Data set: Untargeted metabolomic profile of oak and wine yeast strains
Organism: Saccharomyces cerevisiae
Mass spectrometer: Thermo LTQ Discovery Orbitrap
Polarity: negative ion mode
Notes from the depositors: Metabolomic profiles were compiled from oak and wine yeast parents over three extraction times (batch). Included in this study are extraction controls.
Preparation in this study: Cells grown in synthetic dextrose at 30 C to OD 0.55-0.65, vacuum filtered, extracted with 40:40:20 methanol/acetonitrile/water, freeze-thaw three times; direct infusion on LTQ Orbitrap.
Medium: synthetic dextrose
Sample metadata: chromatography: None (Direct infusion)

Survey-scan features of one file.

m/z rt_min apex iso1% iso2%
57.035 0.06 9.0e4 - -
96.960 0.06 4.8e5 - -
367.106 0.07 8.8e5 12 -
168.029 0.07 2.3e5 - -
366.110 0.07 2.0e5 - -
328.059 0.07 1.1e5 - -
139.008 0.07 3.0e4 - -
195.763 0.07 2.4e4 - -
325.126 0.08 1.3e5 - -
141.018 0.08 1.2e5 - -
118.943 0.08 1.1e5 - -
173.105 0.08 1.1e5 - -
167.044 0.08 9.3e4 - -
479.070 0.08 9.2e4 - -
208.974 0.08 8.3e4 - -
265.012 0.08 7.8e4 - -
154.063 0.08 7.7e4 - -
360.972 0.08 7.7e4 - -
397.228 0.08 7.7e4 - -
190.964 0.08 7.2e4 - -
455.269 0.08 5.8e4 - -
216.929 0.08 5.2e4 - -
289.034 0.08 5.0e4 - -
677.498 0.08 4.7e4 - -
266.005 0.08 4.1e4 - -
216.919 0.09 3.2e5 - -
178.964 0.09 2.2e5 - -
299.006 0.09 1.5e5 - -
425.259 0.09 1.2e5 - -
238.892 0.09 1.1e5 - -
285.010 0.09 1.0e5 - -
272.090 0.09 9.5e4 - -
174.948 0.09 8.3e4 - -
422.231 0.09 7.6e4 - -
374.816 0.09 5.2e4 - -
378.972 0.09 3.7e4 - -
521.316 0.09 2.2e4 - -
96.970 0.10 9.7e5 - -
338.989 0.10 2.2e5 - -
395.248 0.10 2.1e5 - -
404.045 0.10 1.8e5 - -
266.152 0.10 1.7e5 - -
353.201 0.10 1.4e5 - -
265.996 0.10 7.7e4 - -
369.040 0.10 6.3e4 - -
358.842 0.10 4.1e4 - -
285.272 0.10 3.0e4 - -
336.860 0.10 2.5e5 - -
379.070 0.10 2.0e5 - -
295.176 0.10 1.6e5 - -
174.938 0.10 1.1e5 - -
143.047 0.10 1.0e5 - -
238.985 0.10 7.4e4 - -
164.072 0.10 2.9e4 - -
218.906 0.11 1.8e5 - -
354.830 0.11 5.5e4 - -
254.079 0.11 4.6e4 - -
259.023 0.12 2.4e5 - -
81.954 0.12 6.8e4 - -
272.232 0.12 3.7e4 - -
121.030 0.12 3.3e4 - -
199.171 0.13 1.7e5 - -
314.877 0.13 1.6e5 - -
241.218 0.13 1.2e5 - -
91.041 0.13 9.8e4 - -
115.077 0.13 4.2e4 - -
117.037 0.13 4.0e4 - -
96.961 0.14 1.8e7 - -
194.928 0.14 6.0e6 - -
293.180 0.14 4.1e6 12 1
307.195 0.14 3.9e6 13 4
279.164 0.14 3.4e6 11 4
255.234 0.14 2.6e6 15 -
79.958 0.14 2.4e6 - -
216.910 0.14 2.3e6 - -
227.202 0.14 1.9e6 11 -
265.149 0.14 1.4e6 - -
323.190 0.14 5.0e5 23 -
337.206 0.14 4.9e5 16 42
281.249 0.14 4.2e5 22 -
196.924 0.14 3.9e5 - -
351.222 0.14 3.6e5 - -
381.232 0.14 2.4e5 20 -
330.851 0.14 1.8e5 - -
171.140 0.14 1.4e5 - -
98.965 0.14 1.3e5 - -
321.211 0.14 1.2e5 - -
130.088 0.14 1.1e5 - -
297.154 0.14 9.4e4 - -
472.783 0.14 8.1e4 - -
297.244 0.14 7.9e4 - -
269.213 0.14 7.7e4 - -
326.188 0.14 7.6e4 - -
95.014 0.14 7.4e4 - -
195.927 0.14 7.2e4 - -
234.884 0.14 6.4e4 - -
143.108 0.14 6.1e4 - -
450.801 0.14 5.7e4 - -
321.175 0.14 5.3e4 - -
132.997 0.14 4.8e4 - -
